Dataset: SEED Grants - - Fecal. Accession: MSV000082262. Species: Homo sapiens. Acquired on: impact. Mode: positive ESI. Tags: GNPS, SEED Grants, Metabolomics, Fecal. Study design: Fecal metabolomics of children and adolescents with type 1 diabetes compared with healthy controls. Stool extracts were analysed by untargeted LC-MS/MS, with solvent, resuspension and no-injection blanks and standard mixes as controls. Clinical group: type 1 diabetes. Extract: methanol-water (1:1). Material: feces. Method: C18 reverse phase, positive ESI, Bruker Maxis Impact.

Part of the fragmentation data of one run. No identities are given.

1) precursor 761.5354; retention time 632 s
* (525.367,18)
* (737.525,17)
* (744.874,27)
* (745.199,17)
* (758.038,20)
* (758.279,16)
* (758.550,27)
* (758.607,25)
* (759.548,21)
* (761.534,100)

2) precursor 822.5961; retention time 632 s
* (809.319,8)
* (809.575,6)
* (819.564,6)
* (819.827,6)
* (820.076,22)
* (820.325,33)
* (820.577,33)
* (820.825,22)
* (821.081,12)
* (822.596,100)

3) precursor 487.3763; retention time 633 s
* (80.951,3)
* (90.982,12)
* (158.972,9)
* (226.961,6)
* (485.364,3)
* (487.376,100)

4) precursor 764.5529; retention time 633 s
* (744.868,60)
* (745.205,85)
* (745.536,51)
* (745.873,19)
* (761.536,50)
* (761.785,85)
* (762.038,75)
* (762.289,49)
* (762.539,30)
* (764.552,100)

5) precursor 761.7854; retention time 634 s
* (438.305,10)
* (447.307,9)
* (744.869,28)
* (745.208,17)
* (758.039,13)
* (758.284,14)
* (758.543,24)
* (758.605,18)
* (759.534,13)
* (761.787,100)

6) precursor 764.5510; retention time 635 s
* (744.870,51)
* (745.205,65)
* (745.539,35)
* (745.872,16)
* (761.536,52)
* (761.787,68)
* (762.039,70)
* (762.289,43)
* (762.543,30)
* (764.552,100)

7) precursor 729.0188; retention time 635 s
* (716.304,7)
* (716.500,6)
* (725.299,13)
* (725.506,26)
* (725.705,18)
* (725.861,11)
* (725.901,10)
* (726.187,8)
* (726.518,17)
* (729.017,100)

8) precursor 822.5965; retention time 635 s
* (809.318,6)
* (809.573,6)
* (819.574,6)
* (820.073,15)
* (820.327,31)
* (820.576,28)
* (820.828,17)
* (820.926,4)
* (821.080,12)
* (822.596,100)

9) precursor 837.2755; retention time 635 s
* (226.960,6)
* (820.325,7)
* (820.583,8)
* (820.830,6)
* (834.588,10)
* (834.923,6)
* (835.079,7)
* (835.271,5)
* (835.585,8)
* (837.272,100)

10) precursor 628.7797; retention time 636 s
* (158.970,4)
* (226.956,5)
* (317.184,27)
* (609.431,16)
* (609.768,15)
* (610.105,8)
* (610.436,4)
* (625.522,62)
* (626.524,40)
* (628.781,100)

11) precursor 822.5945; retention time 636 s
* (809.322,8)
* (809.568,5)
* (819.248,4)
* (819.570,5)
* (820.073,19)
* (820.326,29)
* (820.576,25)
* (820.826,18)
* (821.079,12)
* (822.596,100)

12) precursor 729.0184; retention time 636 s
* (716.489,14)
* (716.695,11)
* (725.265,8)
* (725.308,12)
* (725.503,36)
* (725.705,20)
* (725.864,12)
* (725.900,16)
* (726.518,14)
* (729.016,100)

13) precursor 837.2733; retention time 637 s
* (226.960,7)
* (820.322,9)
* (820.580,6)
* (833.589,6)
* (834.590,11)
* (834.832,7)
* (835.083,6)
* (835.330,7)
* (835.590,8)
* (837.272,100)

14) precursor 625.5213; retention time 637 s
* (216.929,8)
* (226.962,9)
* (317.183,10)
* (540.024,9)
* (622.048,89)
* (622.446,10)
* (622.695,14)
* (622.947,8)
* (623.048,21)
* (625.521,100)

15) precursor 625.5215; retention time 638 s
* (216.931,6)
* (226.958,8)
* (317.180,6)
* (540.022,10)
* (622.047,77)
* (622.448,12)
* (622.694,14)
* (622.948,9)
* (623.050,19)
* (625.520,100)

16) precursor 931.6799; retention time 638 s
* (337.118,5)
* (615.548,2)
* (902.655,6)
* (903.155,3)
* (903.653,3)
* (928.672,3)
* (929.333,2)
* (929.668,6)
* (929.994,6)
* (931.673,100)

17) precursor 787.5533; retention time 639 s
* (764.217,52)
* (764.551,59)
* (764.885,48)
* (772.546,23)
* (783.801,49)
* (784.050,49)
* (784.301,44)
* (784.552,37)
* (785.553,29)
* (787.555,100)

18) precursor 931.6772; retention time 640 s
* (117.096,2)
* (337.114,2)
* (902.652,2)
* (927.997,1)
* (928.664,2)
* (928.984,2)
* (929.336,2)
* (929.661,3)
* (930.002,3)
* (931.674,100)

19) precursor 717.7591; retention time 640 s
* (707.884,11)
* (714.088,15)
* (714.261,22)
* (714.502,49)
* (714.578,20)
* (714.761,15)
* (715.006,14)
* (715.508,17)
* (715.585,15)
* (717.759,100)

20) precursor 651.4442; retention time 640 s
* (226.957,9)
* (337.117,51)
* (338.120,17)
* (628.780,82)
* (629.114,100)
* (629.452,35)
* (629.781,23)
* (630.119,9)
* (648.464,6)
* (649.471,6)

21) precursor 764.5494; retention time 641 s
* (744.869,10)
* (745.205,14)
* (745.538,8)
* (750.781,5)
* (761.535,17)
* (761.787,23)
* (762.038,23)
* (762.288,14)
* (762.538,10)
* (764.552,100)

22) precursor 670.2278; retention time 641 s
* (226.958,14)
* (628.777,11)
* (629.116,9)
* (666.466,6)
* (666.727,10)
* (666.969,6)
* (667.487,6)
* (667.558,7)
* (668.577,6)
* (670.229,100)

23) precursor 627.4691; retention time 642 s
* (158.971,4)
* (216.931,6)
* (226.961,7)
* (313.208,6)
* (317.185,19)
* (447.309,6)
* (496.348,5)
* (505.352,5)
* (621.441,5)
* (625.522,100)

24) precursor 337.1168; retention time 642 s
* (335.192,15)
* (337.115,100)

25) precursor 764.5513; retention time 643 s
* (744.870,5)
* (745.204,6)
* (745.538,3)
* (751.030,3)
* (761.537,11)
* (761.785,15)
* (762.037,16)
* (762.288,8)
* (762.537,7)
* (764.551,100)

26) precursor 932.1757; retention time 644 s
* (175.141,1)
* (563.392,1)
* (679.481,1)
* (737.514,1)
* (929.325,1)
* (929.656,1)
* (929.994,1)
* (930.339,1)
* (930.666,2)
* (932.177,100)

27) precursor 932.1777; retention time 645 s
* (447.308,1)
* (505.353,1)
* (563.395,1)
* (737.529,1)
* (929.661,1)
* (929.996,1)
* (930.324,1)
* (930.670,1)
* (932.177,100)

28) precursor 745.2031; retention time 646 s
* (728.509,5)
* (728.764,7)
* (729.013,8)
* (729.265,7)
* (729.515,3)
* (742.525,6)
* (743.024,4)
* (743.219,4)
* (743.518,8)
* (745.202,100)

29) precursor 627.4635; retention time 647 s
* (216.931,11)
* (226.961,16)
* (389.265,13)
* (409.281,12)
* (438.305,9)
* (447.305,16)
* (505.346,11)
* (563.392,9)
* (621.437,18)
* (625.521,100)

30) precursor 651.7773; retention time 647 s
* (337.117,31)
* (338.117,6)
* (608.438,6)
* (628.782,88)
* (629.116,100)
* (629.450,61)
* (629.781,25)
* (630.119,8)
* (648.462,10)
* (648.792,7)
